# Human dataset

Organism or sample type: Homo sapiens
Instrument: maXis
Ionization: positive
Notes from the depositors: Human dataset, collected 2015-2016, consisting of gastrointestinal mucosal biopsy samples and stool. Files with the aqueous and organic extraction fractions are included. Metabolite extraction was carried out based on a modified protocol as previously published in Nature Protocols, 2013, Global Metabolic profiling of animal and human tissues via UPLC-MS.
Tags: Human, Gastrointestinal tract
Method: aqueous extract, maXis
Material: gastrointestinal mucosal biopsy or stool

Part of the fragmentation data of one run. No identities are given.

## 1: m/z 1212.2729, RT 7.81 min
m/z: 120.081 157.129 185.127 240.099 258.110 272.177 284.072 292.084 302.081 320.093 333.087 415.167 433.172 484.248 485.252 544.341 644.279 772.351
RelativeIntensity: 0.46 0.34 0.29 0.34 0.36 0.27 0.41 0.29 0.63 0.69 0.27 0.51 0.36 1.00 0.27 0.33 0.59 0.41

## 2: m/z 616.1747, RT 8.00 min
m/z: 134.068 136.065 150.078 200.246 301.719 473.692 481.873 492.473 498.162 499.159 540.000 541.830 555.166 557.160 558.164 559.169 614.167 616.177
RelativeIntensity: 0.04 0.03 0.03 0.03 0.03 0.04 0.04 0.04 0.05 0.07 0.06 0.04 0.08 0.49 0.17 0.05 0.06 1.00

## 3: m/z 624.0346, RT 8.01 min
m/z: 125.993 289.947 290.929 311.949 331.955 351.960 393.971 413.978 415.971 455.988 457.983 475.993 477.991 540.006 541.012 558.015 622.029 624.033
RelativeIntensity: 0.01 0.02 0.01 0.01 0.03 0.01 0.04 0.03 0.02 0.03 0.01 0.04 0.07 0.14 0.03 0.05 1.00 0.03

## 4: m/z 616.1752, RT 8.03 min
m/z: 129.102 152.058 181.131 191.896 233.151 257.121 339.171 421.153 438.190 498.146 555.181 557.164 557.389 558.166 559.169 573.216 614.173 616.175
RelativeIntensity: 0.04 0.03 0.03 0.04 0.04 0.04 0.04 0.04 0.04 0.05 0.04 0.48 0.04 0.25 0.05 0.04 0.10 1.00

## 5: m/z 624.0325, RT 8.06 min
m/z: 125.991 274.933 289.944 329.957 331.955 351.959 393.968 413.976 415.973 416.957 455.988 475.994 477.989 540.006 541.008 558.017 622.029 624.029
RelativeIntensity: 0.01 0.01 0.02 0.01 0.03 0.02 0.05 0.03 0.03 0.01 0.04 0.04 0.08 0.15 0.03 0.05 1.00 0.02

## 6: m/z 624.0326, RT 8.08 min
m/z: 289.943 291.938 292.918 331.955 333.952 351.959 393.970 413.977 415.971 455.985 475.994 477.990 478.986 540.006 541.008 558.017 622.028 624.032
RelativeIntensity: 0.02 0.01 0.01 0.03 0.02 0.02 0.04 0.03 0.02 0.03 0.05 0.08 0.01 0.18 0.03 0.07 1.00 0.03

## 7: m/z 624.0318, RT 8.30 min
m/z: 269.939 287.950 311.951 331.954 351.958 393.970 413.976 415.972 455.988 457.987 475.995 477.989 540.005 541.004 558.016 622.029 622.147 624.034
RelativeIntensity: 0.01 0.01 0.01 0.03 0.02 0.04 0.04 0.02 0.04 0.01 0.03 0.08 0.14 0.02 0.05 1.00 0.01 0.03

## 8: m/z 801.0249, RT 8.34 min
m/z: 104.055 110.072 112.038 120.081 129.101 136.075 159.096 201.121 203.109 226.155 233.161 262.127 287.146 366.136 406.296 425.202 467.216 729.407
RelativeIntensity: 0.41 0.48 0.30 0.29 1.00 0.24 0.34 0.26 0.22 0.28 0.25 0.25 0.22 0.22 0.23 0.24 0.27 0.23

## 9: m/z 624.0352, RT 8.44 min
m/z: 269.933 274.932 289.942 331.954 351.959 393.972 395.967 413.976 415.969 455.983 457.982 475.995 477.986 540.007 541.011 558.014 622.028 624.035
RelativeIntensity: 0.01 0.01 0.02 0.03 0.02 0.05 0.01 0.03 0.03 0.04 0.01 0.06 0.06 0.17 0.03 0.07 1.00 0.03

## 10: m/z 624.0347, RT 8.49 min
m/z: 125.992 290.928 291.941 331.954 333.947 351.959 393.971 413.976 415.971 455.988 475.992 477.989 478.988 540.005 541.009 558.015 622.030 624.032
RelativeIntensity: 0.01 0.01 0.01 0.02 0.01 0.02 0.05 0.02 0.02 0.04 0.04 0.07 0.01 0.18 0.03 0.05 1.00 0.03

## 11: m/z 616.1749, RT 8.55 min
m/z: 104.112 184.080 197.937 283.017 283.999 356.231 376.419 410.916 429.710 431.463 432.876 447.720 459.399 554.417 557.158 558.171 614.176 616.173
RelativeIntensity: 0.26 0.18 0.15 0.25 0.28 0.15 0.20 0.15 0.17 0.15 0.19 0.21 0.16 0.16 0.62 0.34 0.16 1.00

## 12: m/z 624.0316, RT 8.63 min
m/z: 287.946 289.945 331.953 351.963 353.951 393.971 395.965 413.978 415.974 455.983 475.990 477.988 478.984 540.006 541.009 558.015 622.029 624.034
RelativeIntensity: 0.01 0.02 0.02 0.02 0.02 0.04 0.01 0.03 0.03 0.04 0.03 0.06 0.02 0.17 0.02 0.05 1.00 0.04

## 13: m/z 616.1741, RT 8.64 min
m/z: 147.991 152.051 183.046 305.979 327.843 328.938 337.273 355.054 377.307 450.994 477.159 494.769 498.250 557.169 558.160 570.734 614.193 616.177
RelativeIntensity: 0.12 0.14 0.13 0.31 0.14 0.14 0.19 0.13 0.13 0.13 0.13 0.14 0.14 0.29 0.25 0.12 0.26 1.00

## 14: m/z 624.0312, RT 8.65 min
m/z: 287.950 289.944 311.954 329.957 331.954 351.962 393.967 413.976 415.973 455.987 475.991 477.988 478.986 540.005 541.006 558.018 622.029 624.036
RelativeIntensity: 0.01 0.02 0.01 0.02 0.03 0.02 0.04 0.02 0.04 0.03 0.04 0.08 0.02 0.18 0.03 0.06 1.00 0.03

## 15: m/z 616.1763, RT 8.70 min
m/z: 137.070 152.058 156.889 263.945 291.952 331.962 390.792 394.025 442.733 462.198 478.010 482.925 528.951 557.163 558.170 558.259 559.159 616.179
RelativeIntensity: 0.18 0.14 0.14 0.14 0.14 0.14 0.17 0.14 0.14 0.14 0.17 0.14 0.15 0.29 0.34 0.18 0.14 1.00

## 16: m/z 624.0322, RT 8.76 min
m/z: 125.993 245.938 269.937 289.946 331.954 351.961 393.969 413.976 415.974 455.987 457.987 475.992 477.988 540.005 541.010 558.016 622.028 624.029
RelativeIntensity: 0.01 0.01 0.01 0.02 0.03 0.03 0.03 0.03 0.03 0.03 0.02 0.04 0.07 0.19 0.02 0.05 1.00 0.04

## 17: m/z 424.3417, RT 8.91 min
m/z: 107.088 133.105 136.925 144.100 161.134 184.072 199.024 231.075 236.115 239.059 263.235 266.824 303.181 322.306 341.177 345.194 350.068 424.341
RelativeIntensity: 0.08 0.10 0.09 0.21 0.12 0.10 0.08 0.09 0.08 0.09 0.13 0.08 0.13 0.13 0.09 0.08 0.09 1.00

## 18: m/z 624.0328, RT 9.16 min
m/z: 269.935 289.941 290.927 291.940 331.954 351.958 353.953 393.970 413.975 415.973 455.986 475.994 477.988 540.006 541.008 558.017 622.029 624.032
RelativeIntensity: 0.02 0.02 0.01 0.01 0.04 0.01 0.01 0.05 0.03 0.03 0.03 0.05 0.08 0.18 0.03 0.06 1.00 0.03

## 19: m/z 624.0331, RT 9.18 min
m/z: 269.936 287.948 290.928 331.953 351.958 393.968 395.965 413.977 415.972 455.988 475.993 477.988 478.989 540.004 541.008 558.015 622.028 624.034
RelativeIntensity: 0.02 0.01 0.02 0.03 0.02 0.04 0.01 0.02 0.03 0.04 0.05 0.06 0.02 0.17 0.02 0.05 1.00 0.05

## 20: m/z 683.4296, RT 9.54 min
m/z: 104.107 112.057 117.054 129.097 143.980 152.053 184.077 214.132 269.128 273.029 335.127 340.938 393.449 415.190 581.901 622.037 663.143 683.430
RelativeIntensity: 0.12 0.16 0.12 0.19 0.11 0.20 0.23 0.11 0.11 0.12 0.27 0.12 0.11 0.11 0.14 0.16 0.11 1.00

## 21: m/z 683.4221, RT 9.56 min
m/z: 136.057 149.132 152.062 184.118 208.997 211.149 224.082 316.080 335.127 363.975 381.174 436.988 445.704 528.270 597.292 605.731 622.030 683.430
RelativeIntensity: 0.10 0.11 0.11 0.10 0.11 0.09 0.10 0.13 0.11 0.10 0.10 0.12 0.09 0.09 0.10 0.09 0.12 1.00

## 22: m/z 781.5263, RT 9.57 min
m/z: 129.105 141.103 157.098 159.092 172.076 184.072 215.131 224.145 249.146 286.133 286.170 330.143 383.171 444.190 485.221 738.086 753.721 781.526
RelativeIntensity: 0.18 0.14 0.12 0.15 0.11 0.11 0.13 0.14 0.12 0.11 0.11 0.11 0.11 0.11 0.12 0.12 0.11 1.00

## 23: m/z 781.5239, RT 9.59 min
m/z: 77.095 112.073 120.078 130.058 205.098 212.161 217.132 228.144 257.153 267.146 300.191 315.137 356.128 471.253 477.767 572.369 622.025 781.528
RelativeIntensity: 0.12 0.14 0.29 0.12 0.16 0.12 0.12 0.12 0.17 0.12 0.13 0.12 0.13 0.12 0.13 0.13 0.12 1.00

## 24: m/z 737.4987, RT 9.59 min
m/z: 104.047 129.100 136.066 167.032 181.101 196.096 199.114 245.843 273.160 315.088 382.172 453.737 460.234 510.221 576.280 587.124 717.500 737.500
RelativeIntensity: 0.05 0.09 0.05 0.06 0.07 0.06 0.06 0.06 0.06 0.05 0.07 0.06 0.06 0.06 0.06 0.07 0.06 1.00

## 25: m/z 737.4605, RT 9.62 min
m/z: 120.071 124.107 129.094 132.081 152.045 169.086 173.080 185.158 247.146 251.105 251.140 395.231 427.262 459.982 479.488 493.875 548.709 737.460
RelativeIntensity: 0.06 0.08 0.13 0.07 0.07 0.06 0.07 0.07 0.07 0.07 0.07 0.09 0.07 0.07 0.07 0.06 0.07 1.00

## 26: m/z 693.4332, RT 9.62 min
m/z: 113.050 120.077 184.064 226.076 260.911 261.045 285.942 301.077 351.217 375.138 378.824 411.010 421.225 450.901 621.993 631.061 691.916 693.433
RelativeIntensity: 0.03 0.03 0.05 0.03 0.03 0.04 0.04 0.03 0.03 0.03 0.04 0.03 0.03 0.03 0.04 0.03 0.03 1.00

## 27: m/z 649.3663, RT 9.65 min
m/z: 136.052 150.012 178.103 184.051 185.054 217.028 226.025 240.880 253.038 265.143 283.012 301.097 302.090 368.829 370.212 371.188 468.777 649.365
RelativeIntensity: 0.04 0.04 0.04 0.22 0.05 0.04 0.03 0.04 0.03 0.03 0.03 0.07 0.03 0.04 0.04 0.04 0.04 1.00

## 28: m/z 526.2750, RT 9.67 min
m/z: 95.079 98.977 104.100 106.041 109.094 154.998 173.005 184.062 185.069 301.120 308.283 309.278 341.281 342.283 343.289 354.277 421.236 524.337
RelativeIntensity: 0.07 0.09 0.20 0.06 0.05 0.19 0.06 0.48 0.06 0.05 0.06 0.05 1.00 0.19 0.05 0.11 0.05 0.13

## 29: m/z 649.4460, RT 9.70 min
m/z: 133.088 134.089 138.058 184.074 210.036 254.090 256.080 277.117 299.142 301.137 302.135 312.107 359.439 371.224 373.164 441.488 643.719 649.451
RelativeIntensity: 0.09 0.07 0.08 0.47 0.07 0.08 0.08 0.07 0.07 0.10 0.11 0.08 0.09 0.11 0.08 0.08 0.07 1.00

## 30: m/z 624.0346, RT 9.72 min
m/z: 269.938 289.947 290.926 331.953 351.961 393.970 411.976 413.975 415.971 455.987 457.985 475.992 477.989 540.005 541.009 558.012 622.029 624.036
RelativeIntensity: 0.01 0.02 0.01 0.04 0.03 0.05 0.01 0.03 0.04 0.04 0.02 0.05 0.08 0.17 0.02 0.06 1.00 0.03

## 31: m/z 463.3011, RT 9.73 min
m/z: 95.080 140.074 155.011 168.012 185.085 205.062 293.803 294.314 295.096 312.024 312.326 324.257 359.212 392.286 397.232 424.775 448.324 463.298
RelativeIntensity: 0.07 0.07 0.12 0.07 0.07 0.07 0.08 1.00 0.08 0.08 0.43 0.09 0.07 0.08 0.08 0.09 0.09 0.80

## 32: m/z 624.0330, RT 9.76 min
m/z: 125.992 269.936 289.943 331.952 351.958 393.969 395.968 413.977 415.972 455.986 457.982 475.995 477.989 540.004 541.008 558.016 622.029 624.029
RelativeIntensity: 0.01 0.02 0.02 0.02 0.02 0.04 0.01 0.03 0.03 0.03 0.02 0.03 0.05 0.16 0.02 0.06 1.00 0.03

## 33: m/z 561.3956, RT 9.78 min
m/z: 112.078 139.118 175.009 201.088 224.922 231.138 255.060 286.180 297.011 298.936 299.246 348.701 419.182 450.007 475.090 478.002 481.263 561.400
RelativeIntensity: 0.10 0.10 0.12 0.10 0.11 0.11 0.12 0.12 0.10 0.10 0.13 0.12 0.11 0.11 0.10 0.12 0.11 1.00

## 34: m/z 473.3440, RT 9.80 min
m/z: 104.112 141.958 152.059 186.980 192.130 237.044 244.987 245.233 287.244 333.133 339.175 369.155 374.267 394.116 405.160 437.225 439.227 473.344
RelativeIntensity: 0.04 0.05 0.04 0.04 0.04 0.04 0.04 0.04 0.04 0.04 0.04 0.05 0.04 0.04 0.07 0.06 0.04 1.00

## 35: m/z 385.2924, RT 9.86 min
m/z: 112.991 152.050 158.002 169.031 170.002 177.985 184.059 213.063 251.126 268.066 279.913 309.160 327.234 333.133 339.211 367.118 370.164 385.292
RelativeIntensity: 0.05 0.06 0.05 0.05 0.06 0.06 0.05 0.05 0.05 0.05 0.05 0.05 0.05 0.06 0.08 0.05 0.05 1.00

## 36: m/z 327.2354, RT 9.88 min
m/z: 91.061 107.103 124.997 143.085 147.117 149.028 156.984 159.125 179.105 187.117 198.232 213.128 221.902 225.066 258.892 321.210 325.218 327.235
RelativeIntensity: 0.15 0.13 0.12 0.13 0.14 0.13 0.12 0.16 0.12 0.14 0.13 0.14 0.13 0.12 0.12 0.12 0.25 1.00

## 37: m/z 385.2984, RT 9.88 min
m/z: 61.947 151.991 169.009 184.975 195.185 208.080 221.863 222.886 250.048 251.093 270.282 321.217 327.235 329.070 339.242 355.223 357.249 385.303
RelativeIntensity: 0.07 0.07 0.07 0.07 0.08 0.07 0.07 0.08 0.08 0.07 0.11 0.19 0.12 0.09 0.11 0.07 0.08 1.00

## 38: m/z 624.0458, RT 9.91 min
m/z: 269.939 289.947 290.935 331.961 351.965 373.971 393.976 395.980 413.983 415.981 455.994 476.000 477.999 540.014 541.013 558.026 622.040 624.046
RelativeIntensity: 0.01 0.02 0.01 0.02 0.02 0.01 0.04 0.02 0.02 0.03 0.04 0.03 0.07 0.18 0.02 0.04 1.00 0.03

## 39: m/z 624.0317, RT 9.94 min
m/z: 269.938 287.953 289.941 327.229 331.953 333.955 351.961 393.971 413.975 415.975 455.988 475.995 477.990 540.005 541.005 558.019 622.029 624.035
RelativeIntensity: 0.01 0.01 0.02 0.01 0.02 0.01 0.02 0.04 0.03 0.03 0.03 0.05 0.06 0.17 0.02 0.05 1.00 0.04

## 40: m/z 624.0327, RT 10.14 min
m/z: 289.943 290.928 327.228 331.956 351.961 373.969 393.970 413.978 415.970 455.985 475.994 477.988 478.986 540.006 541.007 558.017 622.029 624.033
RelativeIntensity: 0.02 0.02 0.02 0.03 0.02 0.02 0.05 0.03 0.03 0.04 0.05 0.08 0.02 0.15 0.02 0.07 1.00 0.03

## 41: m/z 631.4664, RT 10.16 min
m/z: 101.072 124.081 170.999 209.112 233.887 269.167 301.133 327.041 327.229 327.285 327.310 327.864 328.230 355.125 373.218 454.742 476.777 491.564
RelativeIntensity: 0.05 0.06 0.06 0.06 0.07 0.08 0.10 0.06 1.00 0.07 0.06 0.06 0.42 0.05 0.07 0.08 0.06 0.07

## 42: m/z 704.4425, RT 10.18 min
m/z: 102.055 132.073 152.053 157.098 157.131 159.089 166.075 184.074 185.081 189.098 247.201 281.786 343.181 371.442 398.366 488.814 614.333 633.917
RelativeIntensity: 0.10 0.08 0.07 0.08 0.08 0.07 0.09 1.00 0.14 0.08 0.07 0.07 0.07 0.08 0.09 0.07 0.07 0.07

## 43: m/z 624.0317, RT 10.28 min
m/z: 269.938 287.941 289.941 290.927 331.955 351.959 353.957 393.969 413.977 415.972 455.989 475.992 477.988 540.005 541.010 558.017 622.029 624.033
RelativeIntensity: 0.02 0.02 0.01 0.02 0.04 0.02 0.01 0.06 0.03 0.03 0.05 0.04 0.07 0.18 0.02 0.08 1.00 0.04

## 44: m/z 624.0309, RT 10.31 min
m/z: 125.991 289.942 331.951 351.955 373.966 393.969 413.978 415.971 455.986 457.981 475.992 477.987 540.006 541.005 558.015 559.017 622.029 624.034
RelativeIntensity: 0.01 0.03 0.03 0.02 0.01 0.05 0.02 0.02 0.05 0.01 0.04 0.08 0.17 0.03 0.05 0.01 1.00 0.05

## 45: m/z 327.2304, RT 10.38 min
m/z: 114.041 116.975 171.006 174.140 174.994 185.924 186.214 203.046 207.185 209.136 210.889 212.214 216.887 228.898 231.111 238.884 283.205 327.227
RelativeIntensity: 0.09 0.12 0.11 0.19 0.11 0.10 0.12 0.12 0.11 0.09 0.11 0.09 0.10 0.11 0.11 0.13 0.10 1.00

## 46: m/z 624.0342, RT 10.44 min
m/z: 289.941 331.954 351.960 353.955 373.967 393.971 413.977 415.972 455.988 457.987 475.994 477.988 540.006 541.010 558.014 559.014 622.028 624.029
RelativeIntensity: 0.02 0.02 0.02 0.02 0.02 0.05 0.03 0.04 0.04 0.01 0.04 0.06 0.18 0.02 0.05 0.02 1.00 0.03

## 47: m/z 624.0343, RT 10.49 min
m/z: 248.973 269.938 287.946 289.940 331.955 351.958 393.971 413.978 415.970 455.989 475.991 477.989 478.985 540.005 541.011 558.016 622.029 624.028
RelativeIntensity: 0.01 0.01 0.01 0.02 0.02 0.03 0.03 0.03 0.03 0.04 0.04 0.06 0.02 0.16 0.02 0.06 1.00 0.03

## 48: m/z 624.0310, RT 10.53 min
m/z: 245.937 289.945 311.948 331.953 333.952 351.958 393.970 395.966 413.973 415.973 455.990 475.992 477.989 540.006 541.008 558.017 622.029 624.030
RelativeIntensity: 0.01 0.01 0.01 0.02 0.01 0.02 0.05 0.01 0.02 0.03 0.04 0.04 0.07 0.16 0.03 0.06 1.00 0.03

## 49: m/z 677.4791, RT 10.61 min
m/z: 120.078 133.088 146.092 152.063 168.992 173.095 184.076 230.027 348.901 363.168 385.112 418.815 468.166 493.403 537.180 552.267 617.890 677.479
RelativeIntensity: 0.08 0.12 0.10 0.11 0.10 0.09 0.21 0.12 0.11 0.09 0.10 0.10 0.10 0.09 0.09 0.09 0.09 1.00

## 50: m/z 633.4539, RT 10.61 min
m/z: 122.028 209.078 214.109 219.108 224.058 267.175 299.156 303.192 327.226 331.227 339.303 341.247 347.232 433.178 477.242 512.046 552.332 633.456
RelativeIntensity: 0.06 0.06 0.07 0.05 0.05 0.05 0.05 0.09 0.08 0.06 0.05 0.06 0.06 0.05 0.06 0.05 0.05 1.00

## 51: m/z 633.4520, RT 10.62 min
m/z: 107.084 156.076 184.075 273.929 318.902 327.181 327.232 329.198 329.242 351.740 357.238 371.373 377.257 417.096 429.780 432.773 475.029 633.453
RelativeIntensity: 0.05 0.04 0.05 0.05 0.05 0.04 0.07 0.05 0.05 0.04 0.05 0.05 0.08 0.04 0.04 0.04 0.04 1.00

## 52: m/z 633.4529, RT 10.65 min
m/z: 134.091 139.113 152.067 153.125 164.162 261.041 282.129 290.782 317.251 327.231 335.131 341.173 344.224 377.311 390.176 489.895 573.429 633.453
RelativeIntensity: 0.07 0.06 0.06 0.07 0.06 0.06 0.07 0.06 0.07 0.11 0.08 0.07 0.06 0.06 0.06 0.06 0.07 1.00

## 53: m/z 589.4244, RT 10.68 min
m/z: 112.080 142.010 163.084 169.994 177.103 272.159 291.918 298.808 309.132 311.183 341.201 371.767 399.290 464.500 497.421 504.752 544.971 589.426
RelativeIntensity: 0.06 0.04 0.06 0.04 0.06 0.05 0.04 0.04 0.05 0.05 0.05 0.04 0.04 0.04 0.04 0.04 0.05 1.00

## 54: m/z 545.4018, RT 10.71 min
m/z: 152.064 165.880 168.979 177.156 210.950 212.077 221.140 235.111 267.955 283.259 284.052 319.233 380.879 391.161 425.898 489.231 528.137 545.401
RelativeIntensity: 0.05 0.05 0.06 0.05 0.05 0.05 0.05 0.05 0.05 0.05 0.05 0.05 0.05 0.05 0.05 0.05 0.05 1.00

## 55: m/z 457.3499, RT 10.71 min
m/z: 139.116 147.078 169.031 216.199 220.915 239.973 256.936 264.973 291.097 302.178 312.830 315.239 357.714 391.118 391.220 403.348 414.822 457.349
RelativeIntensity: 0.12 0.09 0.08 0.09 0.09 0.09 0.08 0.08 0.11 0.08 0.10 0.09 0.10 0.08 0.10 0.10 0.09 1.00

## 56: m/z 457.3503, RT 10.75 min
m/z: 107.086 139.069 150.019 168.925 210.039 233.040 241.033 269.017 271.170 295.188 332.208 341.170 341.243 360.770 370.125 386.126 416.183 457.349
RelativeIntensity: 0.09 0.08 0.09 0.08 0.09 0.08 0.09 0.11 0.07 0.09 0.08 0.08 0.08 0.08 0.07 0.09 0.07 1.00

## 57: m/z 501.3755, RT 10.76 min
m/z: 113.007 136.068 153.061 190.873 193.132 194.981 202.890 211.083 235.959 264.013 355.414 373.160 385.080 397.168 415.172 443.716 462.194 501.373
RelativeIntensity: 0.06 0.05 0.06 0.05 0.05 0.05 0.05 0.05 0.06 0.05 0.05 0.06 0.05 0.07 0.11 0.05 0.08 1.00

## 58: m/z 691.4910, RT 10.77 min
m/z: 129.097 134.985 184.074 271.130 276.082 301.212 328.181 357.410 432.136 433.219 439.135 546.959 580.817 602.006 606.754 622.010 639.957 691.493
RelativeIntensity: 0.12 0.13 0.15 0.14 0.12 0.15 0.13 0.16 0.15 0.17 0.16 0.12 0.13 0.13 0.13 0.19 0.13 1.00

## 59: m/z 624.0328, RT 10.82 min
m/z: 269.939 289.942 329.961 331.955 351.961 373.961 393.968 413.975 415.971 455.984 475.992 477.988 478.983 540.007 541.003 558.017 622.029 624.036
RelativeIntensity: 0.02 0.02 0.02 0.02 0.02 0.01 0.04 0.04 0.03 0.04 0.05 0.07 0.01 0.16 0.02 0.05 1.00 0.04

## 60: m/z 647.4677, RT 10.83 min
m/z: 118.947 157.136 171.017 183.027 199.038 213.161 256.984 315.847 317.203 326.893 328.195 335.189 415.972 419.837 420.998 471.716 529.720 647.466
RelativeIntensity: 0.10 0.09 0.11 0.11 0.11 0.10 0.10 0.11 0.13 0.10 0.10 0.10 0.10 0.10 0.10 0.10 0.13 1.00

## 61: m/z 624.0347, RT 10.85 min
m/z: 269.940 289.944 290.928 291.934 331.952 351.957 393.971 395.965 413.977 415.974 455.985 475.990 477.989 540.005 541.007 558.016 622.029 624.036
RelativeIntensity: 0.01 0.01 0.02 0.01 0.02 0.02 0.04 0.01 0.02 0.04 0.04 0.04 0.06 0.16 0.02 0.06 1.00 0.03

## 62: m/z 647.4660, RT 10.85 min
m/z: 184.064 185.006 213.013 214.233 221.042 241.113 249.830 254.150 269.147 277.123 308.146 321.238 340.179 439.264 486.241 526.563 535.826 647.468
RelativeIntensity: 0.15 0.13 0.14 0.17 0.14 0.14 0.13 0.14 0.13 0.18 0.15 0.22 0.14 0.15 0.16 0.15 0.14 1.00

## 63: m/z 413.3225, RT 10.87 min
m/z: 66.090 98.986 113.000 143.021 149.132 161.987 178.978 215.098 290.999 295.205 304.827 321.204 330.128 331.245 339.227 356.366 411.357 413.322
RelativeIntensity: 0.08 0.07 0.12 0.08 0.11 0.07 0.08 0.07 0.09 0.07 0.07 0.07 0.07 0.13 0.08 0.07 0.07 1.00

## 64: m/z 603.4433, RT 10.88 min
m/z: 136.061 198.139 258.928 263.835 268.965 304.263 324.228 327.232 329.251 339.165 388.971 390.957 410.795 420.228 456.455 564.455 600.454 603.441
RelativeIntensity: 0.08 0.10 0.10 0.09 0.08 0.14 0.09 0.19 0.09 0.08 0.08 0.09 0.09 0.09 0.09 0.08 0.10 1.00

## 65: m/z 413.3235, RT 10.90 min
m/z: 97.068 107.082 113.001 127.993 142.990 169.025 170.010 171.010 183.182 184.068 224.049 241.123 296.809 311.222 331.229 333.267 377.856 413.324
RelativeIntensity: 0.11 0.10 0.22 0.09 0.07 0.07 0.07 0.11 0.07 0.07 0.07 0.08 0.08 0.08 0.07 0.08 0.09 1.00

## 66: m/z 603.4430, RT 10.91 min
m/z: 155.012 174.998 191.096 192.031 207.065 227.127 235.922 253.903 262.121 289.867 292.966 319.265 327.226 331.211 448.974 477.676 556.334 603.443
RelativeIntensity: 0.05 0.05 0.05 0.06 0.05 0.06 0.05 0.06 0.05 0.05 0.05 0.06 0.13 0.06 0.06 0.06 0.06 1.00

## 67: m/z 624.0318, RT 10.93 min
m/z: 287.949 289.938 290.923 291.939 331.954 351.962 393.970 413.979 415.976 455.992 475.990 477.988 540.006 541.009 558.016 622.030 622.157 624.034
RelativeIntensity: 0.02 0.02 0.01 0.02 0.02 0.02 0.05 0.03 0.03 0.03 0.04 0.08 0.17 0.02 0.06 1.00 0.01 0.03

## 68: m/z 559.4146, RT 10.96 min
m/z: 97.103 209.874 214.088 229.145 243.226 251.914 273.134 285.223 294.103 304.262 311.296 351.158 377.037 420.770 427.788 447.375 467.977 559.415
RelativeIntensity: 0.09 0.10 0.12 0.09 0.09 0.11 0.09 0.08 0.11 0.12 0.08 0.09 0.08 0.09 0.09 0.08 0.09 1.00

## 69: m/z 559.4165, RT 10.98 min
m/z: 177.114 186.041 188.098 211.031 255.921 268.020 287.112 294.219 309.021 312.887 327.972 330.071 331.206 351.106 427.356 487.014 557.755 559.419
RelativeIntensity: 0.05 0.05 0.05 0.05 0.05 0.05 0.05 0.05 0.05 0.05 0.06 0.05 0.05 0.05 0.05 0.05 0.05 1.00

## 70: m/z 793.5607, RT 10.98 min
m/z: 120.088 128.112 184.078 185.017 197.138 204.129 254.128 254.162 368.159 412.796 481.254 497.532 505.196 523.243 535.624 548.629 661.716 793.571
RelativeIntensity: 0.17 0.15 0.16 0.19 0.14 0.15 0.17 0.14 0.15 0.15 0.16 0.14 0.15 0.15 0.14 0.15 0.18 1.00

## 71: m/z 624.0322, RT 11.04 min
m/z: 269.938 289.945 329.959 331.952 373.967 393.970 413.976 415.973 455.989 457.981 475.991 477.989 540.005 541.007 558.016 559.021 622.028 624.032
RelativeIntensity: 0.01 0.02 0.02 0.02 0.01 0.04 0.04 0.03 0.04 0.01 0.03 0.08 0.14 0.02 0.04 0.01 1.00 0.03

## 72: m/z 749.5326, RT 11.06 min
m/z: 113.058 121.101 169.098 184.073 319.063 338.798 339.153 357.196 361.165 386.201 447.229 460.721 512.280 514.279 525.478 540.308 548.964 749.537
RelativeIntensity: 0.06 0.06 0.07 0.13 0.06 0.06 0.06 0.06 0.07 0.06 0.05 0.06 0.08 0.06 0.06 0.06 0.05 1.00

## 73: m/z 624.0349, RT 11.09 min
m/z: 287.945 331.953 333.957 351.959 353.953 393.969 413.975 415.972 455.988 457.989 475.994 477.989 478.990 540.006 541.011 558.015 622.029 624.032
RelativeIntensity: 0.01 0.03 0.01 0.02 0.02 0.03 0.03 0.02 0.03 0.01 0.04 0.06 0.02 0.19 0.02 0.05 1.00 0.03

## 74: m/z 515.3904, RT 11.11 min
m/z: 126.981 133.105 147.122 165.082 171.901 185.117 211.152 285.995 290.934 299.813 321.228 333.198 343.011 379.743 420.061 453.090 459.483 515.390
RelativeIntensity: 0.03 0.03 0.04 0.03 0.03 0.03 0.03 0.03 0.03 0.03 0.03 0.03 0.03 0.03 0.04 0.03 0.03 1.00
